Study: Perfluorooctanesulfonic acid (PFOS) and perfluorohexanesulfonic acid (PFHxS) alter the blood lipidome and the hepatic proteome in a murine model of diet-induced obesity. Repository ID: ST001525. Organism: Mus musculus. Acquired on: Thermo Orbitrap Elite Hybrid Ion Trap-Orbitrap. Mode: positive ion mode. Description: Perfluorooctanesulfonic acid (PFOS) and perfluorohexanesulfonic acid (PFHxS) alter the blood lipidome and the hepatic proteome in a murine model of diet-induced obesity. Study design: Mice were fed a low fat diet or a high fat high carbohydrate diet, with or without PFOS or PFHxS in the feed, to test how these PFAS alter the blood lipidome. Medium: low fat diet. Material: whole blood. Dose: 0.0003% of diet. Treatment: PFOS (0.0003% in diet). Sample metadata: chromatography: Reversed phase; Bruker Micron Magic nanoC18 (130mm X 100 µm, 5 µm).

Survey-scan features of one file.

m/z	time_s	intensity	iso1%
610.183	20	7.2e3	51
407.189	24	1.6e4	-
393.083	24	1.2e4	-
368.262	24	8.3e3	-
377.178	28	2.0e4	-
522.259	28	1.9e4	-
415.253	28	1.8e4	-
350.251	28	1.5e4	-
371.228	28	1.3e4	-
646.149	28	1.2e4	-
353.121	28	1.1e4	-
357.152	28	1.1e4	-
478.234	28	1.1e4	-
455.249	28	9.2e3	-
694.170	28	8.8e3	-
397.147	28	8.2e3	-
379.136	28	8.1e3	-
357.147	28	7.3e3	-
383.131	28	5.9e3	-
409.147	28	5.4e3	-
589.341	33	1.9e4	44
619.185	33	1.8e4	-
611.355	33	1.5e4	66
701.391	33	1.5e4	-
367.136	33	1.3e4	-
404.202	33	1.3e4	-
409.185	33	1.0e4	-
426.215	33	1.0e4	-
366.282	33	1.0e4	-
382.189	33	9.3e3	-
371.168	33	9.1e3	-
403.194	33	8.6e3	-
611.324	33	5.9e3	-
383.168	37	2.0e4	-
399.163	37	2.0e4	-
397.184	37	1.9e4	-
369.152	37	1.6e4	-
381.152	37	1.6e4	-
391.194	37	1.5e4	-
395.168	37	1.5e4	-
385.220	37	1.4e4	-
385.147	37	1.2e4	-
435.220	37	9.3e3	-
425.178	37	8.9e3	-
479.246	37	7.5e3	-
393.152	37	7.1e3	-
437.179	37	6.3e3	-
451.194	37	5.7e3	-
379.173	41	2.0e4	-
363.141	41	1.4e4	-
423.199	41	1.4e4	-
417.209	41	1.0e4	-
385.184	41	9.8e3	-
371.162	41	9.6e3	-
453.209	41	9.3e3	-
439.194	41	9.1e3	-
421.183	41	9.0e3	-
401.215	41	8.7e3	-
399.290	41	8.6e3	-
391.173	41	6.9e3	-
393.189	46	1.5e4	-
437.215	46	1.1e4	-
546.352	46	1.0e4	-
377.157	46	9.2e3	-
409.116	46	8.9e3	-
363.251	46	8.6e3	-
362.143	46	7.4e3	-
567.047	50	1.9e4	-
353.194	50	1.8e4	-
517.049	156	7.8e3	-
385.070	164	4.0e3	-
528.197	164	2.9e3	-
393.297	168	1.1e4	21
369.106	168	3.8e3	-
386.952	168	2.9e3	-
407.188	168	2.9e3	-
485.358	168	1.8e3	-
357.203	168	1.5e3	-
393.083	173	1.3e4	19
391.016	173	6.2e3	-
376.945	173	3.8e3	-
425.287	173	3.7e3	26
400.935	173	2.8e3	-
370.882	173	2.6e3	-
352.872	173	2.0e3	-
368.888	173	2.0e3	-
364.879	173	1.5e3	-
456.886	173	1.4e3	-
350.893	173	1.4e3	-
401.034	173	1.3e3	-
409.114	173	1.2e3	-
356.910	173	8.0e2	-
534.863	173	8.0e2	-
453.053	175	4.3e3	-
495.063	175	3.0e3	-
358.990	175	2.6e3	-
454.940	175	2.5e3	-
527.158	175	2.1e3	-
428.855	175	2.1e3	-
442.870	175	1.7e3	-
350.876	175	1.5e3	-
428.930	175	1.5e3	-
509.042	175	1.2e3	-
532.900	175	1.2e3	-
538.940	175	1.1e3	-
359.240	175	1.1e3	-
454.922	175	1.1e3	-
368.902	175	1.0e3	-
379.052	175	9.7e2	-
394.918	175	9.5e2	-
446.941	175	9.4e2	-
409.063	175	8.9e2	-
500.874	175	8.9e2	-
356.881	175	8.4e2	-
483.064	175	7.8e2	-
542.120	177	4.0e3	-
350.863	177	2.1e3	-
460.956	177	1.7e3	-
377.000	177	1.4e3	-
354.873	177	1.1e3	-
506.832	177	1.1e3	-
350.987	177	9.4e2	-
354.885	177	9.3e2	-
393.032	177	8.1e2	-
380.971	180	9.4e2	-
488.893	180	9.2e2	-
518.884	180	8.9e2	-
470.886	180	8.5e2	-
438.974	182	3.1e3	-
543.117	182	2.7e3	-
414.839	182	1.4e3	-
590.914	182	1.2e3	-
621.637	182	1.2e3	107
391.284	182	1.1e3	-
566.889	182	1.1e3	-
406.892	182	1.0e3	-
585.127	182	8.9e2	-
486.858	182	8.8e2	-
430.914	184	3.7e3	-
560.871	184	3.3e3	-
908.239	184	2.9e3	-
616.139	184	1.7e3	52
852.248	184	1.5e3	44
776.232	184	1.4e3	-
504.869	184	1.3e3	-
492.884	184	1.3e3	-
696.846	184	1.3e3	-
574.949	184	1.2e3	-
1077.263	184	1.1e3	87
637.093	184	1.1e3	38
412.876	184	1.1e3	-
557.094	184	1.0e3	-
584.127	184	9.8e2	-
839.175	184	9.3e2	-
929.225	184	9.0e2	87
394.904	184	8.8e2	-
913.194	184	8.8e2	-
564.836	184	8.0e2	-
856.207	184	7.5e2	-
424.897	185	2.8e3	-
925.270	185	2.1e3	-
1153.281	185	1.4e3	-
436.891	185	8.7e2	-
454.901	185	8.5e2	-
537.165	187	2.0e4	-
664.116	187	2.8e3	-
758.222	187	1.8e3	-
760.201	187	1.7e3	59
1226.301	187	1.5e3	78
452.870	187	1.1e3	-
490.853	187	1.0e3	-
492.817	187	1.0e3	-
702.214	187	9.9e2	69
1058.274	187	9.4e2	-
481.154	187	8.9e2	-
686.098	187	8.8e2	-
1003.244	187	8.4e2	-
840.176	187	8.1e2	-
476.199	187	7.6e2	-
612.180	189	7.9e3	-
527.069	189	2.4e3	45
470.098	189	2.0e3	-
601.087	189	1.7e3	-
624.236	189	1.1e3	-
372.883	189	9.4e2	-
1152.282	189	9.4e2	-
1056.274	189	8.6e2	-
982.257	189	8.5e2	85
1072.307	191	2.7e3	-
998.288	191	2.5e3	85
1074.307	191	2.4e3	-
909.238	191	2.3e3	79
836.217	191	2.3e3	-
1224.345	191	2.0e3	-
544.118	191	9.8e2	-
1369.384	191	9.5e2	-
547.118	191	9.1e2	-
684.203	192	7.1e3	50
924.269	192	2.6e3	-
1056.297	192	2.4e3	-
1296.364	192	2.4e3	-
926.268	192	1.6e3	58
906.259	192	1.5e3	-
907.260	192	1.4e3	-
981.278	192	1.4e3	-
596.132	192	1.2e3	61
1001.288	192	1.1e3	-
584.627	192	9.8e2	-
622.636	192	9.7e2	45
1298.362	192	9.6e2	-
1059.253	192	8.0e2	-
539.161	194	3.8e3	39
759.222	194	1.2e3	74
492.052	194	9.7e2	-
1057.276	194	9.0e2	-
522.113	194	8.9e2	-
689.158	195	1.1e3	56
621.137	198	1.2e3	-
1370.383	198	1.0e3	-
1225.343	198	9.6e2	64
460.782	198	7.9e2	-
1221.345	199	5.5e3	94
1147.326	199	4.8e3	88
1146.326	199	4.1e3	-
1220.344	199	4.1e3	-
834.220	199	3.8e3	66
1054.296	199	3.4e3	95
1073.308	199	2.9e3	-
850.251	199	2.8e3	69
1295.363	199	2.5e3	-
1297.364	199	2.2e3	-
1000.287	199	2.1e3	-
1057.297	199	2.0e3	-
1294.363	199	1.9e3	-
980.278	199	1.7e3	-
1075.307	199	1.5e3	58
982.278	199	1.1e3	74
908.259	199	1.1e3	-
1368.383	199	1.0e3	-
837.218	199	1.0e3	-
777.233	199	9.6e2	-
1002.286	199	9.1e2	-
1151.282	199	8.2e2	-
1299.362	199	7.4e2	-
402.963	202	3.4e3	-
449.096	202	8.3e2	-
1111.289	204	5.2e3	100
963.251	204	4.7e3	-
1185.307	204	4.5e3	-
889.233	204	4.0e3	76
467.043	204	3.5e3	-
431.066	204	3.3e3	21
815.214	204	2.5e3	67
1259.326	204	2.4e3	119
452.944	204	2.4e3	-
571.007	204	1.7e3	-
364.945	204	1.6e3	-
461.026	204	1.3e3	-
439.044	204	1.1e3	-
1037.270	205	7.5e3	-
1186.308	205	5.5e3	100
1040.268	205	4.0e3	-
966.249	205	2.3e3	-
1334.347	205	1.2e3	111
374.102	213	8.2e2	-
430.888	215	9.4e3	-
432.885	215	7.7e3	11
393.298	215	2.5e3	32
452.870	215	1.8e3	-
454.867	215	1.8e3	-
414.270	215	1.5e3	-
911.237	215	9.5e2	-
436.879	215	7.6e2	-
428.891	218	4.6e3	-
1054.296	218	3.6e3	98
1220.344	218	3.4e3	113
1146.325	218	3.3e3	95
834.220	218	2.3e3	-
1295.364	218	2.3e3	88
1072.307	218	2.3e3	99
924.270	218	2.2e3	82
850.251	218	2.2e3	61
908.238	218	2.1e3	56
906.259	218	2.0e3	68
980.278	218	1.8e3	83
1294.364	218	1.4e3	-
398.241	218	9.7e2	-
1227.300	218	9.0e2	69
1370.384	218	8.8e2	78
760.201	218	8.8e2	-
837.218	218	8.2e2	-
1060.254	218	7.7e2	-
471.096	218	7.4e2	-
689.158	222	9.7e2	-
424.897	232	3.3e3	-
436.890	232	2.6e3	-
560.871	232	1.7e3	-
554.854	232	9.5e2	-
696.846	233	9.1e2	-
572.865	233	8.7e2	-
566.828	233	8.5e2	-
454.901	235	2.5e3	-
470.873	235	1.1e3	-
597.133	235	7.9e2	-
430.913	236	1.6e3	-
430.853	237	1.2e3	-
1037.270	240	9.4e3	95
1186.308	240	5.5e3	-
964.252	240	4.7e3	94
1055.297	240	4.5e3	-
1054.296	240	3.5e3	-
1114.287	240	3.2e3	-
1148.326	240	3.1e3	-
1146.326	240	3.1e3	-
980.278	240	2.0e3	-
1057.296	240	1.4e3	-
926.270	240	1.3e3	-
967.248	240	1.2e3	-
725.164	240	8.2e2	-
1336.345	240	8.1e2	-
1333.348	240	7.8e2	-
1037.270	252	5.4e3	-
1111.288	252	3.0e3	-
1188.306	252	2.2e3	-
1221.346	252	2.2e3	119
1148.327	252	1.8e3	-
925.270	252	1.3e3	71
398.802	253	8.9e2	-
375.053	256	9.1e2	-
741.195	258	2.5e3	-
743.193	258	1.3e3	-
595.137	258	9.4e2	-
430.888	267	1.1e4	13
428.891	267	5.6e3	-
434.882	267	3.9e3	12
452.870	267	1.8e3	-
454.867	268	1.6e3	-
972.673	274	8.5e2	-
1296.365	274	8.3e2	-
760.220	278	1.4e3	-
925.270	280	7.5e2	-
736.668	281	7.6e2	-
382.837	282	1.9e3	-
502.787	282	1.5e3	-
737.730	282	1.3e3	-
617.780	282	1.1e3	-
758.650	282	1.1e3	-
732.774	282	1.1e3	-
982.584	282	9.9e2	-
727.819	282	8.4e2	-
878.600	282	8.4e2	-
976.567	282	7.6e2	-
977.629	284	1.1e3	-
518.751	284	9.2e2	-
967.718	284	8.8e2	-
684.203	285	8.0e3	53
758.222	285	2.2e3	-
670.174	285	1.1e3	-
358.070	285	9.0e2	-
764.667	288	2.3e3	-
742.685	288	1.3e3	-
430.888	291	1.2e4	9
428.891	291	6.4e3	-
434.882	291	4.6e3	-
452.870	291	2.3e3	-
454.867	291	1.9e3	-
450.873	291	1.4e3	-
622.736	291	1.2e3	-
436.879	291	1.2e3	-
614.178	293	9.6e2	-
644.718	294	2.7e3	-
637.093	295	7.5e2	-
523.114	298	8.0e2	-
459.172	300	9.5e2	-
506.086	303	2.8e3	-
1221.345	303	9.7e2	-
360.032	303	9.4e2	-
638.701	303	7.6e2	-
524.768	305	2.7e3	-
469.081	305	8.7e2	-
522.113	306	1.3e3	-
447.123	309	3.8e3	-
616.140	309	1.2e3	-
780.632	309	1.0e3	-
404.819	313	1.9e3	-
596.132	313	1.5e3	-
582.103	313	9.5e2	-
646.713	313	9.2e2	-
660.683	315	1.3e3	-
528.069	315	8.6e2	-
1188.307	315	8.4e2	-
625.698	318	8.4e2	-
1187.307	320	1.7e3	-
1039.269	320	1.4e3	-
1220.345	320	1.4e3	81
1112.291	320	1.4e3	-
1147.326	320	1.4e3	77
850.251	320	1.1e3	-
1146.327	320	1.1e3	-
924.270	320	1.0e3	-
